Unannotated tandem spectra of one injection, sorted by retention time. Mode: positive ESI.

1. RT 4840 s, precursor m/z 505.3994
peak_mz: 375.354; 417.430; 423.457; 445.452; 446.398; 447.396; 460.341; 487.546; 488.565; 497.306
height: 8; 15; 10; 16; 9; 38; 8; 100; 36; 65

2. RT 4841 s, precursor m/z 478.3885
peak_mz: 337.394; 405.757; 418.137; 419.314; 420.334; 421.276; 443.432; 448.500; 459.920; 461.372
height: 26; 13; 52; 27; 67; 22; 15; 16; 31; 100

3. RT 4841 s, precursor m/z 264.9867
peak_mz: 181.024; 207.003; 221.993; 222.977; 223.978; 224.979; 247.972; 264.987
height: 2; 4; 8; 100; 70; 27; 3; 74

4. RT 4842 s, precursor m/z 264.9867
peak_mz: 133.124; 149.013; 150.958; 163.128; 205.191; 207.000; 223.194; 237.268; 247.253; 248.223
height: 38; 5; 6; 10; 12; 8; 7; 8; 100; 7

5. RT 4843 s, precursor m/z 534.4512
peak_mz: 447.292; 474.456; 475.362; 476.265; 490.385; 498.451; 499.361; 516.496; 517.327; 525.939
height: 17; 25; 34; 19; 21; 18; 15; 100; 71; 34

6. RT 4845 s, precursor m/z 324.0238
peak_mz: 180.233; 205.143; 263.326; 264.103; 265.059; 266.153; 281.202; 282.244; 287.246; 292.171
height: 15; 13; 25; 100; 85; 29; 13; 17; 37; 20

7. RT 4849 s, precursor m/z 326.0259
peak_mz: 111.121; 155.161; 171.195; 251.207; 266.145; 267.069; 268.259; 301.230; 308.312; 309.237
height: 8; 9; 10; 10; 100; 38; 14; 9; 94; 50

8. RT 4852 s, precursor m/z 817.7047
peak_mz: 184.018; 184.977; 186.025; 676.739; 693.880; 757.695; 758.707; 774.686; 799.880; 800.639
height: 100; 30; 10; 15; 2; 16; 64; 23; 30; 5

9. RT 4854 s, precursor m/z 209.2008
peak_mz: 57.066; 110.043; 111.009; 139.140; 149.043; 149.969; 163.072; 167.207; 167.929; 191.061
height: 4; 4; 10; 7; 32; 3; 6; 17; 4; 100

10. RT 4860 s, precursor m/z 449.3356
peak_mz: 85.103; 99.135; 141.093; 142.143; 290.270; 291.306; 389.212; 391.208; 419.477; 431.432
height: 25; 15; 46; 38; 53; 38; 31; 36; 16; 100

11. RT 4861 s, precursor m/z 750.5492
peak_mz: 361.353; 364.332; 365.291; 387.332; 390.349; 392.328; 609.735; 626.740; 707.700; 732.691
height: 30; 30; 6; 11; 100; 9; 10; 25; 11; 22

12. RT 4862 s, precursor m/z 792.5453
peak_mz: 95.085; 120.966; 146.982; 164.008; 184.073; 185.077; 341.305; 629.548; 650.521; 651.532
height: 3; 5; 4; 8; 100; 5; 4; 3; 11; 37

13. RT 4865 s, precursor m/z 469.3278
peak_mz: 329.214; 330.270; 409.379; 410.353; 411.263; 430.462; 439.459; 451.413; 452.498; 461.376
height: 100; 17; 36; 11; 18; 17; 21; 91; 83; 9

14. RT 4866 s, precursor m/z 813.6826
peak_mz: 184.031; 528.387; 673.761; 691.637; 753.837; 754.753; 755.700; 770.798; 771.634; 795.892
height: 100; 3; 12; 3; 8; 19; 7; 3; 18; 26

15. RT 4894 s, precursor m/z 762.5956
peak_mz: 183.989; 184.948; 185.978; 378.388; 621.617; 638.869; 702.598; 719.619; 744.622; 745.538
height: 100; 13; 8; 4; 11; 4; 4; 8; 7; 3

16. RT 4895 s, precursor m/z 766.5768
peak_mz: 184.017; 495.491; 521.688; 526.450; 625.648; 707.618; 708.612; 723.637; 748.818; 749.624
height: 48; 3; 3; 7; 100; 61; 2; 15; 2; 4

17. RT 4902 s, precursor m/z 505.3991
peak_mz: 282.234; 361.393; 417.467; 445.406; 446.384; 447.283; 487.008; 487.725; 488.497; 497.223
height: 11; 17; 17; 48; 19; 45; 19; 100; 38; 21

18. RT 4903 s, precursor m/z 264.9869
peak_mz: 207.003; 221.993; 222.977; 223.978; 224.979; 247.972; 264.987
height: 4; 8; 100; 67; 27; 3; 71

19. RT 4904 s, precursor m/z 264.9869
peak_mz: 132.161; 133.040; 134.037; 137.161; 181.042; 189.143; 205.125; 207.047; 219.276; 247.266
height: 18; 27; 9; 10; 17; 6; 14; 10; 15; 100

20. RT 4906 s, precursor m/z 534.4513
peak_mz: 432.482; 449.413; 473.019; 474.286; 475.516; 476.351; 498.720; 499.500; 516.585; 517.490
height: 12; 14; 12; 22; 23; 18; 11; 26; 80; 100

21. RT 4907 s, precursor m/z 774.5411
peak_mz: 184.009; 385.361; 390.381; 414.361; 633.664; 650.693; 651.648; 731.653; 732.702; 756.873
height: 31; 5; 15; 9; 21; 5; 9; 100; 7; 5

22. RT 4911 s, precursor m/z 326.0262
peak_mz: 249.228; 266.032; 267.063; 280.309; 284.136; 291.019; 307.385; 308.350; 309.374; 316.809
height: 9; 100; 38; 11; 24; 11; 39; 43; 23; 9

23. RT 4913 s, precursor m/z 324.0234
peak_mz: 123.109; 136.102; 179.098; 199.169; 261.269; 264.179; 265.082; 266.233; 278.328; 306.352
height: 10; 9; 17; 7; 8; 59; 41; 10; 6; 100

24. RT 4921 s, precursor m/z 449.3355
peak_mz: 85.112; 140.993; 142.148; 289.204; 290.239; 291.233; 389.374; 391.278; 419.968; 431.362
height: 17; 43; 49; 29; 30; 51; 19; 30; 16; 100

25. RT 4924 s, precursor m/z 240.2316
peak_mz: 100.094; 167.991; 169.196; 179.045; 181.102; 182.055; 198.174; 199.090; 222.212; 223.175
height: 17; 10; 10; 11; 100; 68; 11; 18; 87; 30

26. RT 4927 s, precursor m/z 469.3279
peak_mz: 329.218; 330.368; 407.743; 409.255; 410.269; 411.211; 433.391; 451.401; 452.508; 460.553
height: 100; 17; 9; 37; 23; 16; 10; 89; 83; 37

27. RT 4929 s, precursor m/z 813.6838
peak_mz: 184.022; 528.435; 529.432; 673.710; 753.573; 754.720; 755.650; 770.926; 771.675; 795.798
height: 100; 5; 5; 9; 12; 13; 10; 4; 17; 24

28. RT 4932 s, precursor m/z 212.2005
peak_mz: 100.116; 111.089; 113.044; 141.075; 152.118; 153.094; 167.908; 183.219; 194.155; 195.132
height: 36; 18; 19; 25; 58; 30; 28; 42; 100; 51

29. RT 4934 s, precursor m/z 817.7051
peak_mz: 184.011; 185.069; 186.005; 676.761; 694.463; 757.734; 758.676; 774.739; 799.965; 800.793
height: 100; 23; 9; 9; 8; 11; 49; 14; 34; 9

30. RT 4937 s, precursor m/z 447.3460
peak_mz: 85.075; 99.124; 141.042; 148.891; 289.102; 307.176; 429.486; 431.181
height: 24; 20; 93; 11; 100; 41; 3; 3

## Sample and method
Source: Papio anubis
MS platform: LTQ Orbitrap Velos (Thermo Scientific)
Study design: Study of how moderate maternal nutrient restriction causing intrauterine growth restriction affects fetal baboon cardiac tissue. Lipidomics of fetal heart tissue was done, with fetuses from control-fed or 70% diet-restricted mothers.
Material: fetal cardiac tissue
Study: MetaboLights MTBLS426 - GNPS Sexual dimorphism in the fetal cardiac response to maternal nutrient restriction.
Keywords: Papio anubis
MassIVE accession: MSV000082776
